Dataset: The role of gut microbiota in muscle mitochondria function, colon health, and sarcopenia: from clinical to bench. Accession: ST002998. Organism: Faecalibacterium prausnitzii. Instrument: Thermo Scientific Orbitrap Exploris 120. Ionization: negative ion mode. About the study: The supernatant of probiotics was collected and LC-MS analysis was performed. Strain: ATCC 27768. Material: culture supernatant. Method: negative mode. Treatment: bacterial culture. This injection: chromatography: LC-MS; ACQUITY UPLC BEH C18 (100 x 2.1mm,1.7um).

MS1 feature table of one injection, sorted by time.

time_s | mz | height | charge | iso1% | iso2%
252 | 327.6 | 2.5e6 | - | - | -
252 | 503.7 | 1.1e6 | 1 | 14 | -
252 | 446.2 | 7.0e5 | 1 | 37 | -
252 | 504.2 | 5.6e5 | 1 | 13 | -
252 | 827.3 | 5.2e5 | 1 | 32 | -
252 | 630.2 | 5.0e5 | - | - | -
252 | 847.9 | 3.6e5 | - | - | -
252 | 446.7 | 2.8e5 | - | - | -
252 | 283.3 | 2.6e5 | 1 | 26 | -
252 | 589.3 | 2.5e5 | - | - | -
252 | 562.2 | 2.3e5 | - | - | -
252 | 499.7 | 2.2e5 | 1 | 40 | -
252 | 677.2 | 1.8e5 | - | - | -
252 | 424.2 | 1.6e5 | - | - | -
252 | 582.3 | 1.4e5 | - | - | -
252 | 638.3 | 1.3e5 | - | - | -
252 | 337.1 | 1.2e5 | - | - | -
253 | 629.3 | 4.6e5 | - | - | -
253 | 245.0 | 3.7e5 | - | - | -
253 | 229.0 | 1.2e5 | - | - | -
253 | 274.1 | 1.4e6 | - | - | -
253 | 429.1 | 9.5e5 | 1 | 27 | -
253 | 509.7 | 5.2e5 | - | - | -
253 | 431.2 | 4.6e5 | - | - | -
253 | 489.7 | 3.5e5 | - | - | -
253 | 446.6 | 3.2e5 | - | - | -
253 | 609.8 | 2.9e5 | - | - | -
253 | 283.2 | 2.7e5 | 1 | 25 | -
253 | 522.7 | 1.7e5 | - | - | -
253 | 366.6 | 1.7e5 | - | - | -
253 | 478.7 | 1.6e5 | - | - | -
253 | 421.7 | 1.6e5 | 1 | 42 | -
253 | 719.3 | 1.4e5 | - | - | -
253 | 627.2 | 1.3e5 | - | - | -
253 | 721.2 | 1.2e5 | - | - | -
253 | 507.7 | 1.2e5 | - | - | -
253 | 408.0 | 1.2e5 | - | - | -
253 | 749.3 | 1.2e5 | - | - | -
254 | 232.1 | 2.1e6 | - | - | -
254 | 734.3 | 1.6e6 | 1 | 37 | -
254 | 544.2 | 1.5e6 | 1 | 26 | -
254 | 392.7 | 1.4e6 | - | - | -
254 | 385.2 | 1.4e6 | - | - | -
254 | 300.0 | 1.2e6 | - | - | -
254 | 502.2 | 8.1e5 | - | - | -
254 | 548.2 | 7.9e5 | - | - | -
254 | 303.1 | 6.1e5 | - | - | -
254 | 786.4 | 5.1e5 | 1 | 37 | -
254 | 335.1 | 3.9e5 | - | - | -
254 | 395.1 | 3.7e5 | 1 | 18 | -
254 | 271.6 | 3.0e5 | - | - | -
254 | 496.2 | 2.3e5 | - | - | -
254 | 650.3 | 2.3e5 | - | - | -
254 | 467.1 | 2.1e5 | - | - | -
254 | 560.2 | 2.0e5 | - | - | -
254 | 610.3 | 1.9e5 | - | - | -
254 | 417.7 | 1.8e5 | - | - | -
254 | 675.1 | 1.5e5 | - | - | -
255 | 474.2 | 1.2e6 | - | - | -
255 | 317.1 | 1.2e6 | - | - | -
255 | 230.1 | 9.4e5 | 1 | 10 | -
255 | 598.3 | 9.4e5 | 1 | 28 | -
255 | 417.2 | 8.7e5 | - | - | -
255 | 596.3 | 5.8e5 | 1 | 28 | -
255 | 393.2 | 5.5e5 | - | - | -
255 | 244.0 | 5.3e5 | - | - | -
255 | 298.1 | 4.7e5 | 1 | 10 | -
255 | 305.1 | 4.1e5 | - | - | -
255 | 457.2 | 3.9e5 | - | - | -
255 | 249.0 | 3.6e5 | 1 | 10 | -
255 | 596.8 | 3.5e5 | - | - | -
255 | 384.2 | 3.4e5 | - | - | -
255 | 667.3 | 2.8e5 | 1 | 36 | -
255 | 457.6 | 2.5e5 | - | - | -
255 | 416.7 | 2.5e5 | - | - | -
255 | 391.7 | 2.0e5 | - | - | -
255 | 315.1 | 2.0e5 | - | - | -
255 | 483.1 | 1.8e5 | - | - | -
255 | 271.1 | 1.4e5 | - | - | -
255 | 252.0 | 1.3e5 | - | - | -
255 | 370.2 | 1.2e5 | - | - | -
255 | 386.1 | 2.4e6 | 1 | 17 | -
255 | 260.0 | 1.2e6 | - | - | -
255 | 490.2 | 1.1e6 | 1 | 27 | -
255 | 519.3 | 1.1e6 | 1 | 18 | -
255 | 404.1 | 1.0e6 | - | - | -
255 | 290.1 | 7.6e5 | - | - | -
255 | 280.1 | 7.6e5 | - | - | -
255 | 519.8 | 6.6e5 | - | - | -
255 | 458.0 | 5.4e5 | - | - | -
255 | 246.1 | 5.3e5 | - | - | -
255 | 391.2 | 5.1e5 | - | - | -
255 | 443.2 | 4.5e5 | - | - | -
255 | 469.1 | 4.4e5 | 1 | 13 | 19
255 | 783.4 | 4.0e5 | 1 | 47 | -
255 | 427.2 | 3.7e5 | - | - | -
255 | 228.1 | 3.5e5 | - | - | -
255 | 535.2 | 3.3e5 | - | - | -
255 | 432.2 | 2.9e5 | - | - | -
255 | 291.1 | 2.7e5 | - | - | -
255 | 535.7 | 2.3e5 | - | - | -
255 | 775.3 | 2.3e5 | 1 | 41 | -
255 | 633.3 | 2.2e5 | - | - | -
255 | 431.7 | 2.2e5 | - | - | -
255 | 642.3 | 2.2e5 | 1 | 36 | -
255 | 461.7 | 2.1e5 | 1 | 23 | -
255 | 775.8 | 2.1e5 | - | - | -
255 | 214.1 | 2.0e5 | - | - | -
255 | 336.1 | 1.9e5 | - | - | -
255 | 427.7 | 1.4e5 | - | - | -
256 | 236.0 | 1.9e6 | 1 | 7 | 5
256 | 510.2 | 9.0e5 | 1 | 18 | -
256 | 715.3 | 7.3e5 | 1 | 31 | -
256 | 357.1 | 7.2e5 | - | - | -
256 | 428.7 | 7.0e5 | - | - | -
256 | 239.0 | 6.4e5 | - | - | -
256 | 361.1 | 4.0e5 | - | - | -
256 | 256.1 | 3.8e5 | - | - | -
256 | 455.7 | 3.7e5 | - | - | -
256 | 184.1 | 3.6e5 | 1 | 22 | -
256 | 201.0 | 3.5e5 | - | - | -
256 | 302.1 | 3.3e5 | - | - | -
256 | 251.0 | 2.6e5 | - | - | -
256 | 357.6 | 2.2e5 | - | - | -
256 | 329.0 | 2.1e5 | - | - | -
256 | 858.4 | 2.1e5 | 1 | 39 | -
256 | 406.1 | 1.9e5 | - | - | -
256 | 453.1 | 1.8e5 | - | - | -
256 | 562.8 | 1.8e5 | 1 | 35 | -
256 | 407.7 | 1.8e5 | - | - | -
256 | 456.2 | 1.4e5 | - | - | -
256 | 531.8 | 1.3e5 | - | - | -
256 | 556.2 | 1.3e5 | - | - | -
257 | 347.2 | 1.3e6 | 1 | 13 | -
257 | 308.6 | 1.1e6 | - | - | -
257 | 218.0 | 4.6e5 | - | - | -
257 | 510.7 | 4.6e5 | - | - | -
257 | 495.7 | 3.1e5 | 1 | 25 | -
257 | 309.1 | 3.1e5 | - | - | -
257 | 436.2 | 2.5e5 | - | - | -
257 | 262.1 | 2.5e5 | - | - | -
257 | 426.1 | 2.1e5 | - | - | -
257 | 329.1 | 1.7e5 | - | - | -
257 | 683.3 | 1.5e5 | 1 | 50 | -
257 | 422.1 | 1.5e5 | - | - | -
257 | 653.1 | 1.3e5 | - | - | -
257 | 426.6 | 1.2e5 | - | - | -
257 | 442.2 | 1.7e6 | - | - | -
257 | 884.4 | 1.3e6 | 1 | 36 | 13
257 | 341.1 | 1.0e6 | 1 | 17 | -
257 | 401.1 | 9.6e5 | 1 | 14 | -
257 | 287.1 | 9.3e5 | 1 | 6 | -
257 | 131.0 | 7.3e5 | - | - | -
257 | 257.1 | 7.2e5 | - | - | -
257 | 113.0 | 7.0e5 | - | - | -
257 | 273.1 | 6.8e5 | - | - | -
257 | 325.5 | 5.5e5 | - | - | -
257 | 652.1 | 4.5e5 | 1 | 17 | -
257 | 219.1 | 3.6e5 | - | - | -
257 | 372.1 | 3.1e5 | - | - | -
257 | 269.1 | 1.9e5 | - | - | -
257 | 364.1 | 1.9e5 | - | - | -
257 | 561.2 | 1.8e5 | - | - | -
257 | 614.3 | 1.4e5 | - | - | -
257 | 644.3 | 1.3e5 | - | - | -
257 | 483.7 | 1.3e5 | - | - | -
258 | 354.1 | 1.5e6 | 1 | 11 | -
258 | 403.6 | 7.9e5 | - | - | -
258 | 501.2 | 6.0e5 | - | - | -
258 | 808.3 | 5.9e5 | 1 | 37 | -
258 | 199.0 | 5.6e5 | - | - | -
258 | 616.3 | 4.6e5 | - | - | -
258 | 374.1 | 4.3e5 | - | - | -
258 | 512.7 | 2.9e5 | - | - | -
258 | 707.3 | 2.6e5 | - | - | -
258 | 242.1 | 2.5e5 | - | - | -
258 | 720.3 | 2.4e5 | - | - | -
258 | 602.2 | 2.2e5 | - | - | -
258 | 400.7 | 1.6e5 | - | - | -
258 | 675.3 | 1.4e5 | - | - | -
258 | 513.2 | 1.2e5 | - | - | -
258 | 359.7 | 1.1e5 | - | - | -
259 | 459.1 | 1.1e6 | - | - | -
259 | 376.1 | 8.1e5 | - | - | -
259 | 293.0 | 7.9e5 | - | - | -
259 | 304.1 | 7.6e5 | - | - | -
259 | 625.1 | 5.7e5 | - | - | -
259 | 489.1 | 3.5e5 | - | - | -
259 | 473.2 | 3.2e5 | - | - | -
259 | 446.1 | 3.2e5 | - | - | -
259 | 472.2 | 2.4e5 | - | - | -
259 | 1134.5 | 2.1e5 | - | - | -
259 | 266.0 | 1.7e5 | - | - | -
259 | 856.4 | 1.6e5 | - | - | -
259 | 423.1 | 1.6e5 | - | - | -
259 | 726.3 | 1.4e5 | - | - | -
259 | 802.3 | 1.4e5 | - | - | -
259 | 281.2 | 1.2e5 | - | - | -
259 | 604.2 | 2.5e6 | 1 | 30 | 8
259 | 736.3 | 1.2e6 | 1 | 29 | -
259 | 367.6 | 9.4e5 | - | - | -
259 | 1094.5 | 7.6e5 | 1 | 58 | 19
259 | 187.0 | 7.3e5 | - | - | -
259 | 125.0 | 4.2e5 | - | - | -
259 | 411.7 | 3.8e5 | - | - | -
259 | 750.3 | 3.8e5 | 1 | 29 | -
259 | 330.1 | 3.6e5 | - | - | -
259 | 661.3 | 3.5e5 | 1 | 26 | -
259 | 292.1 | 3.2e5 | 1 | 33 | -
259 | 283.3 | 3.0e5 | - | - | -
259 | 582.3 | 2.4e5 | 1 | 35 | -
259 | 358.1 | 2.0e5 | - | - | -
259 | 374.7 | 1.9e5 | - | - | -
259 | 604.8 | 1.8e5 | - | - | -
259 | 384.7 | 1.7e5 | - | - | -
259 | 702.3 | 1.2e5 | - | - | -
260 | 346.1 | 2.7e6 | - | - | -
260 | 476.2 | 2.0e6 | 1 | 22 | 8
260 | 691.2 | 1.3e6 | 1 | 34 | -
260 | 301.6 | 1.1e6 | - | - | -
260 | 243.1 | 7.6e5 | - | - | -
260 | 457.5 | 7.1e5 | - | - | -
260 | 557.2 | 6.5e5 | - | - | -
260 | 514.2 | 5.5e5 | 1 | 32 | -
260 | 345.1 | 5.1e5 | - | - | -
260 | 255.2 | 5.0e5 | - | - | -
260 | 204.0 | 4.3e5 | - | - | -
260 | 247.0 | 3.6e5 | 1 | 24 | -
260 | 145.0 | 3.5e5 | - | - | -
260 | 368.1 | 3.2e5 | - | - | -
260 | 632.2 | 2.3e5 | - | - | -
260 | 281.0 | 2.2e5 | - | - | -
260 | 540.3 | 2.0e5 | - | - | -
260 | 345.6 | 1.9e5 | - | - | -
260 | 352.2 | 1.9e5 | - | - | -
260 | 582.8 | 1.6e5 | - | - | -
260 | 574.2 | 1.5e5 | - | - | -
260 | 468.6 | 1.4e5 | - | - | -
261 | 261.1 | 2.6e6 | - | - | -
261 | 461.1 | 9.0e5 | 1 | 14 | 9
261 | 189.0 | 8.1e5 | - | - | -
261 | 235.0 | 8.0e5 | - | - | -
261 | 460.2 | 4.2e5 | - | - | -
261 | 563.2 | 4.2e5 | 1 | 23 | -
261 | 265.1 | 3.9e5 | - | - | -
261 | 332.1 | 3.9e5 | - | - | -
261 | 270.2 | 3.5e5 | - | - | -
261 | 295.0 | 3.3e5 | - | - | -
261 | 484.2 | 3.1e5 | - | - | -
261 | 487.2 | 2.6e5 | - | - | -
261 | 411.2 | 2.1e5 | - | - | -
261 | 736.8 | 2.1e5 | - | - | -
261 | 490.7 | 1.3e5 | - | - | -
261 | 529.2 | 1.2e5 | - | - | -
261 | 526.2 | 1.1e5 | - | - | -
261 | 433.2 | 1.9e6 | 1 | 15 | -
261 | 746.4 | 1.5e6 | 1 | 35 | 10
261 | 372.7 | 1.4e6 | - | - | -
261 | 314.0 | 7.7e5 | - | - | -
261 | 629.1 | 6.5e5 | 1 | 20 | -
261 | 477.5 | 5.1e5 | - | - | -
261 | 373.2 | 5.1e5 | - | - | -
261 | 317.1 | 3.4e5 | - | - | -
261 | 560.2 | 3.2e5 | - | - | -
261 | 610.3 | 2.0e5 | 1 | 64 | -
261 | 444.2 | 1.9e5 | - | - | -
261 | 325.0 | 1.8e5 | - | - | -
261 | 610.8 | 1.8e5 | - | - | -
261 | 484.7 | 1.6e5 | - | - | -
261 | 378.2 | 1.5e5 | - | - | -
261 | 403.2 | 1.2e5 | - | - | -
262 | 517.2 | 2.2e6 | 1 | 27 | 26
262 | 117.0 | 1.2e6 | - | - | -
262 | 258.1 | 4.5e5 | - | - | -
262 | 421.2 | 4.4e5 | - | - | -
262 | 596.8 | 4.1e5 | - | - | -
262 | 73.0 | 3.8e5 | - | - | -
262 | 361.2 | 3.7e5 | - | - | -
262 | 488.6 | 2.7e5 | - | - | -
262 | 615.2 | 2.4e5 | - | - | -
262 | 283.0 | 2.4e5 | - | - | -
262 | 229.0 | 1.7e5 | - | - | -
262 | 421.7 | 1.3e5 | - | - | -
262 | 394.1 | 1.2e5 | - | - | -
263 | 245.1 | 1.8e6 | 1 | 16 | -
263 | 202.1 | 1.2e6 | - | - | -
263 | 391.0 | 8.1e5 | 1 | 15 | -
263 | 241.1 | 5.6e5 | - | - | -
263 | 651.1 | 4.4e5 | - | - | -
263 | 597.8 | 2.9e5 | - | - | -
263 | 479.1 | 2.8e5 | - | - | -
263 | 728.9 | 2.7e5 | 1 | 35 | -
263 | 729.3 | 2.4e5 | - | - | -
263 | 535.7 | 1.9e5 | - | - | -
263 | 711.8 | 1.9e5 | - | - | -
263 | 365.7 | 1.8e5 | - | - | -
263 | 318.1 | 1.8e5 | - | - | -
263 | 768.3 | 1.4e5 | - | - | -
263 | 389.7 | 1.2e5 | - | - | -
263 | 407.0 | 1.6e6 | 1 | 22 | 10
263 | 87.0 | 1.4e6 | - | - | -
263 | 155.0 | 7.0e5 | - | - | -
263 | 338.1 | 5.7e5 | - | - | -
263 | 217.1 | 4.0e5 | - | - | -
263 | 343.1 | 3.9e5 | - | - | -
263 | 273.0 | 3.5e5 | - | - | -
263 | 241.0 | 3.5e5 | - | - | -
263 | 99.0 | 3.2e5 | - | - | -
263 | 227.0 | 2.9e5 | - | - | -
263 | 169.0 | 2.8e5 | - | - | -
263 | 217.0 | 2.7e5 | - | - | -
263 | 549.8 | 2.1e5 | - | - | -
263 | 383.1 | 2.0e5 | - | - | -
263 | 711.3 | 1.9e5 | - | - | -
263 | 550.2 | 1.5e5 | - | - | -
264 | 645.2 | 1.3e6 | 1 | 35 | -
264 | 296.0 | 1.0e6 | - | - | -
264 | 289.0 | 5.4e5 | - | - | -
264 | 282.2 | 2.7e5 | - | - | -
264 | 537.7 | 2.3e5 | - | - | -
264 | 588.8 | 1.3e5 | - | - | -
264 | 398.9 | 1.2e5 | - | - | -
265 | 292.9 | 8.0e5 | - | - | -
265 | 590.3 | 4.9e5 | - | - | -
265 | 410.7 | 4.2e5 | - | - | -
265 | 590.8 | 3.1e5 | - | - | -
265 | 313.5 | 2.5e5 | - | - | -
265 | 512.8 | 2.4e5 | - | - | -
265 | 643.2 | 2.0e5 | - | - | -
265 | 555.2 | 1.9e5 | 1 | 39 | -
265 | 457.1 | 1.8e5 | - | - | -
265 | 185.0 | 1.8e5 | - | - | -
265 | 571.2 | 1.5e5 | - | - | -
265 | 639.3 | 1.2e5 | - | - | -
265 | 597.2 | 1.2e6 | 1 | 22 | -
265 | 314.9 | 4.4e5 | - | - | -
265 | 402.2 | 4.0e5 | - | - | -
265 | 412.9 | 2.5e5 | - | - | -
265 | 414.8 | 1.9e5 | - | - | -
265 | 408.2 | 1.6e5 | - | - | -
265 | 459.1 | 1.5e5 | - | - | -
265 | 115.0 | 1.5e5 | - | - | -
266 | 672.2 | 1.3e6 | - | - | -
266 | 816.3 | 7.4e5 | 1 | 33 | -
266 | 335.6 | 6.4e5 | - | - | -
266 | 816.8 | 5.1e5 | - | - | -
266 | 628.1 | 4.6e5 | - | - | -
266 | 617.2 | 4.4e5 | - | - | -
266 | 477.1 | 4.2e5 | - | - | -
266 | 308.1 | 3.6e5 | - | - | -
266 | 770.2 | 3.2e5 | - | - | -
266 | 476.2 | 2.9e5 | - | - | -
266 | 184.0 | 1.7e5 | - | - | -
266 | 660.3 | 1.6e5 | - | - | -
266 | 561.2 | 1.4e5 | - | - | -
267 | 389.1 | 1.7e6 | 1 | 18 | -
267 | 604.2 | 1.1e6 | 1 | 23 | -
267 | 429.7 | 9.5e5 | - | - | -
267 | 596.2 | 7.4e5 | - | - | -
267 | 255.2 | 5.5e5 | 1 | 19 | -
267 | 596.7 | 4.3e5 | - | - | -
267 | 417.2 | 3.8e5 | - | - | -
267 | 860.4 | 2.9e5 | - | - | -
267 | 1095.5 | 2.6e5 | - | - | -
267 | 486.2 | 2.5e5 | - | - | -
267 | 449.2 | 2.1e5 | - | - | -
267 | 439.1 | 1.7e5 | - | - | -
267 | 774.4 | 1.6e5 | - | - | -
267 | 490.2 | 2.5e5 | - | - | -
267 | 393.2 | 2.3e5 | - | - | -
267 | 647.8 | 2.1e5 | - | - | -
267 | 521.2 | 2.0e5 | - | - | -
267 | 372.1 | 1.8e5 | - | - | -
267 | 277.1 | 1.3e5 | - | - | -
267 | 313.1 | 1.3e5 | - | - | -
267 | 269.2 | 1.2e5 | - | - | -
268 | 503.2 | 2.0e6 | - | - | -
268 | 601.1 | 1.6e6 | 1 | 20 | -
268 | 473.1 | 7.5e5 | 1 | 15 | 23
268 | 567.2 | 5.4e5 | - | - | -
268 | 159.0 | 4.9e5 | - | - | -
268 | 341.1 | 4.5e5 | - | - | -
268 | 275.1 | 3.1e5 | - | - | -
268 | 601.8 | 3.0e5 | - | - | -
268 | 524.7 | 2.7e5 | - | - | -
268 | 492.2 | 2.7e5 | - | - | -
268 | 357.1 | 2.6e5 | - | - | -
268 | 699.1 | 2.4e5 | - | - | -
268 | 519.7 | 2.4e5 | - | - | -
268 | 647.3 | 2.1e5 | 1 | 60 | -
268 | 489.2 | 1.8e5 | - | - | -
268 | 773.2 | 1.7e5 | - | - | -
268 | 264.1 | 1.6e5 | - | - | -
268 | 436.2 | 1.6e5 | 1 | 38 | -
268 | 580.2 | 1.3e5 | - | - | -
268 | 787.3 | 1.3e5 | - | - | -
268 | 703.2 | 1.2e5 | - | - | -
268 | 737.3 | 1.1e5 | - | - | -
269 | 252.6 | 2.7e6 | - | - | -
269 | 253.1 | 6.2e5 | - | - | -
